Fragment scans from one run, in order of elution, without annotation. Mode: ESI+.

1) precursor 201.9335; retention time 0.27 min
ion at 85.0278, 999; ion at 112.1130, 145; ion at 144.0983, 86; ion at 145.0557, 41; ion at 158.1286, 47; ion at 160.0831, 28; ion at 201.9354, 75

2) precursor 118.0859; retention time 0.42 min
ion at 100.1105, 331; ion at 118.0857, 999

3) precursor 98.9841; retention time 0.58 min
ion at 80.9729, 190; ion at 98.9853, 999

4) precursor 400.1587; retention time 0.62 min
ion at 87.0549, 32; ion at 88.0586, 21; ion at 90.0544, 569; ion at 124.9995, 29; ion at 126.0260, 22; ion at 127.0314, 22; ion at 132.0766, 724; ion at 133.0817, 26; ion at 136.0621, 188; ion at 137.0456, 999; ion at 138.0459, 57

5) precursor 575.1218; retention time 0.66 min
ion at 85.0267, 57; ion at 126.0236, 155; ion at 136.0644, 188; ion at 137.0453, 739; ion at 148.0784, 50; ion at 175.0027, 168; ion at 181.9818, 92; ion at 187.0364, 42; ion at 197.9507, 69; ion at 208.9753, 52; ion at 209.0569, 52; ion at 211.0080, 44; ion at 214.0216, 65; ion at 218.0028, 82; ion at 218.0449, 55; ion at 223.0728, 46; ion at 226.9691, 55; ion at 242.9943, 55; ion at 245.2500, 63; ion at 256.0241, 55; ion at 256.0557, 36; ion at 268.9782, 36; ion at 291.0183, 57; ion at 291.0706, 61; ion at 307.0443, 999; ion at 308.8584, 44; ion at 338.0648, 50; ion at 338.8711, 52; ion at 353.9243, 50; ion at 375.9756, 36; ion at 391.2072, 69; ion at 408.8930, 71; ion at 410.8460, 42; ion at 511.0374, 55; ion at 518.1497, 71; ion at 526.1892, 40

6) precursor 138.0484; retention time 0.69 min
ion at 82.0401, 238; ion at 83.0232, 20; ion at 92.0253, 54; ion at 94.0401, 293; ion at 110.0350, 999; ion at 111.0380, 31; ion at 112.0508, 27; ion at 119.0349, 807; ion at 120.0301, 32; ion at 128.0445, 26; ion at 138.0477, 270

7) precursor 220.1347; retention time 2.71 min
ion at 115.0513, 112; ion at 117.0570, 238; ion at 118.0677, 172; ion at 119.0763, 122; ion at 129.0475, 69; ion at 131.0473, 109; ion at 135.0381, 116; ion at 136.0506, 119; ion at 145.0565, 103; ion at 146.0584, 93; ion at 148.0621, 86; ion at 159.0790, 73; ion at 191.0817, 103; ion at 192.0843, 50; ion at 202.1225, 999

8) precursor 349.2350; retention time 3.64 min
ion at 79.0547, 51; ion at 81.0338, 76; ion at 81.0683, 54; ion at 91.0532, 70; ion at 92.0613, 47; ion at 93.0706, 103; ion at 95.0483, 111; ion at 95.0836, 105; ion at 98.9624, 48; ion at 105.0429, 45; ion at 105.0733, 149; ion at 109.1033, 56; ion at 116.0595, 57; ion at 119.0843, 129; ion at 119.1321, 62; ion at 123.0103, 57; ion at 129.0660, 73; ion at 131.0850, 73; ion at 133.0294, 47; ion at 135.0812, 45; ion at 135.1137, 47; ion at 136.0604, 47; ion at 137.0449, 76; ion at 146.0703, 64; ion at 149.0997, 57; ion at 155.0773, 51; ion at 167.0948, 70; ion at 171.1188, 61; ion at 176.1289, 48; ion at 184.0713, 46; ion at 225.1907, 55; ion at 262.0933, 54; ion at 267.2277, 46; ion at 308.2710, 46; ion at 347.2212, 70; ion at 349.2340, 999

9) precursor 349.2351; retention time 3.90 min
ion at 79.0535, 206; ion at 81.0307, 110; ion at 81.0683, 358; ion at 85.0668, 95; ion at 91.0523, 221; ion at 95.0462, 86; ion at 105.0433, 212; ion at 119.0914, 98; ion at 121.0632, 107; ion at 123.0794, 86; ion at 124.0911, 143; ion at 128.0647, 218; ion at 130.9986, 101; ion at 131.0872, 98; ion at 133.0913, 104; ion at 136.0638, 283; ion at 137.0477, 411; ion at 137.0977, 89; ion at 145.0989, 92; ion at 146.1126, 89; ion at 170.9987, 89; ion at 173.1307, 125; ion at 181.0218, 86; ion at 199.0892, 95; ion at 217.9542, 83; ion at 219.1691, 125; ion at 219.2154, 125; ion at 221.1093, 98; ion at 227.9698, 98; ion at 244.1759, 92; ion at 245.1030, 86; ion at 290.2115, 98; ion at 331.2602, 107; ion at 347.0483, 98; ion at 347.2189, 134; ion at 349.2309, 999

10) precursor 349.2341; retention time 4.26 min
ion at 79.0530, 999; ion at 83.0449, 235; ion at 91.0532, 277; ion at 95.0870, 361; ion at 96.0900, 285; ion at 104.1003, 277; ion at 115.0662, 302; ion at 120.0838, 294; ion at 121.1045, 285; ion at 131.0879, 294; ion at 133.0999, 478; ion at 133.9891, 470; ion at 136.0602, 529; ion at 137.0500, 319; ion at 143.0841, 218; ion at 150.0511, 210; ion at 156.0240, 285; ion at 172.0795, 92; ion at 182.0935, 243; ion at 191.0655, 160; ion at 205.0684, 235; ion at 207.1376, 327; ion at 216.0053, 185; ion at 217.0860, 235; ion at 226.9727, 185; ion at 291.2278, 109; ion at 304.7968, 176

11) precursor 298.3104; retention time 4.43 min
ion at 78.0098, 70; ion at 80.0567, 46; ion at 84.0831, 72; ion at 95.0474, 70; ion at 95.0823, 114; ion at 102.0880, 76; ion at 104.1059, 57; ion at 105.0419, 53; ion at 108.0589, 76; ion at 109.1011, 66; ion at 119.0836, 46; ion at 135.1145, 55; ion at 159.1161, 84; ion at 160.0069, 44; ion at 181.0981, 36; ion at 183.1351, 51; ion at 200.1354, 40; ion at 222.1096, 53; ion at 256.2623, 34; ion at 261.2178, 49; ion at 273.9914, 55; ion at 298.3128, 999

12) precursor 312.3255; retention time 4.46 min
ion at 82.0398, 168; ion at 85.0262, 163; ion at 86.0571, 109; ion at 88.0764, 94; ion at 91.0585, 153; ion at 92.0512, 242; ion at 94.0737, 173; ion at 95.0513, 228; ion at 102.9688, 178; ion at 105.0468, 237; ion at 105.0681, 218; ion at 108.0450, 311; ion at 109.8975, 79; ion at 156.0784, 158; ion at 159.0007, 129; ion at 201.1147, 114; ion at 208.9353, 168; ion at 210.9322, 84; ion at 261.2533, 119; ion at 270.2851, 119; ion at 273.9779, 104; ion at 275.2064, 163; ion at 302.0136, 148; ion at 312.3234, 999

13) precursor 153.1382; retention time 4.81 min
ion at 84.0542, 96; ion at 95.0613, 48; ion at 96.0790, 63; ion at 112.0885, 99; ion at 153.1364, 999

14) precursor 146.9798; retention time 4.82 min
ion at 84.0469, 160; ion at 106.0190, 122; ion at 117.0548, 111; ion at 121.9645, 191; ion at 123.9640, 999; ion at 126.0497, 42; ion at 130.0342, 104; ion at 131.9671, 122; ion at 132.0204, 42; ion at 132.9659, 70; ion at 133.0772, 118; ion at 133.9630, 380; ion at 134.1083, 90; ion at 134.9576, 70

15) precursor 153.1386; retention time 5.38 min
ion at 95.0586, 223; ion at 153.1384, 999

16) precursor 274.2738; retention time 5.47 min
ion at 83.0863, 181; ion at 88.0741, 157; ion at 106.0625, 122; ion at 107.0582, 122; ion at 120.0108, 113; ion at 121.9930, 206; ion at 133.0994, 113; ion at 147.1001, 78; ion at 160.0756, 162; ion at 164.0816, 78; ion at 192.0874, 122; ion at 210.0664, 162; ion at 230.2485, 54; ion at 231.1302, 157; ion at 255.2529, 113; ion at 256.2630, 157; ion at 274.2761, 999

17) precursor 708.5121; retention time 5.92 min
ion at 86.0966, 43; ion at 91.0540, 62; ion at 147.1156, 192; ion at 148.1216, 30; ion at 199.1039, 25; ion at 233.1704, 28; ion at 251.0461, 280; ion at 252.0470, 55; ion at 258.2810, 21; ion at 307.1095, 165; ion at 308.1166, 31; ion at 309.1215, 28; ion at 325.6570, 22; ion at 327.0793, 904; ion at 328.0839, 168; ion at 329.0841, 35; ion at 363.1750, 61; ion at 383.1401, 699; ion at 384.1453, 127; ion at 385.1577, 36; ion at 439.2023, 732; ion at 440.2074, 237; ion at 441.2113, 70; ion at 495.2668, 999; ion at 496.2682, 372; ion at 497.2747, 95; ion at 510.5553, 33; ion at 551.3290, 358; ion at 552.3321, 128; ion at 607.3251, 26; ion at 607.3908, 425; ion at 608.3926, 163; ion at 663.4489, 252; ion at 664.4591, 131; ion at 665.4702, 48; ion at 708.5063, 92

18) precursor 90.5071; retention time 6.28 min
ion at 74.9364, 392; ion at 85.5020, 714; ion at 88.0019, 589; ion at 89.0006, 999

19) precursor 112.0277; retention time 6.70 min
ion at 75.9965, 86; ion at 78.9996, 81; ion at 79.9970, 92; ion at 84.0144, 201; ion at 88.0015, 118; ion at 88.9584, 95; ion at 89.0049, 92; ion at 90.9475, 999; ion at 93.0201, 90; ion at 94.0015, 90; ion at 95.0248, 65; ion at 96.9966, 74; ion at 97.0089, 72; ion at 98.0069, 166; ion at 100.9434, 389; ion at 106.0129, 111; ion at 108.0135, 109; ion at 108.0617, 30; ion at 108.9555, 88

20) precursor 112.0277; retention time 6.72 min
ion at 79.0029, 97; ion at 84.0067, 89; ion at 88.0073, 70; ion at 88.9533, 44; ion at 89.0007, 207; ion at 90.9474, 999; ion at 97.0088, 77; ion at 98.0082, 325; ion at 98.0332, 79; ion at 98.9458, 21; ion at 99.0027, 73; ion at 100.0276, 41; ion at 100.9418, 116; ion at 101.9401, 56; ion at 102.9585, 75; ion at 106.0161, 54; ion at 106.9619, 102; ion at 107.0118, 218; ion at 108.9568, 182

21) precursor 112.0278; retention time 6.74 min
ion at 80.0127, 177; ion at 82.9795, 213; ion at 84.0152, 105; ion at 85.9986, 105; ion at 88.0042, 134; ion at 88.9528, 350; ion at 89.0039, 164; ion at 90.9472, 999; ion at 97.0093, 331; ion at 98.0087, 82; ion at 98.9487, 92; ion at 98.9662, 46; ion at 99.0063, 102; ion at 100.9416, 298; ion at 103.9500, 105; ion at 106.0168, 298; ion at 107.0096, 134; ion at 107.9412, 147; ion at 108.9567, 85

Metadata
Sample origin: Mus musculus
Instrument: maXis
Material: heart tissue
Health: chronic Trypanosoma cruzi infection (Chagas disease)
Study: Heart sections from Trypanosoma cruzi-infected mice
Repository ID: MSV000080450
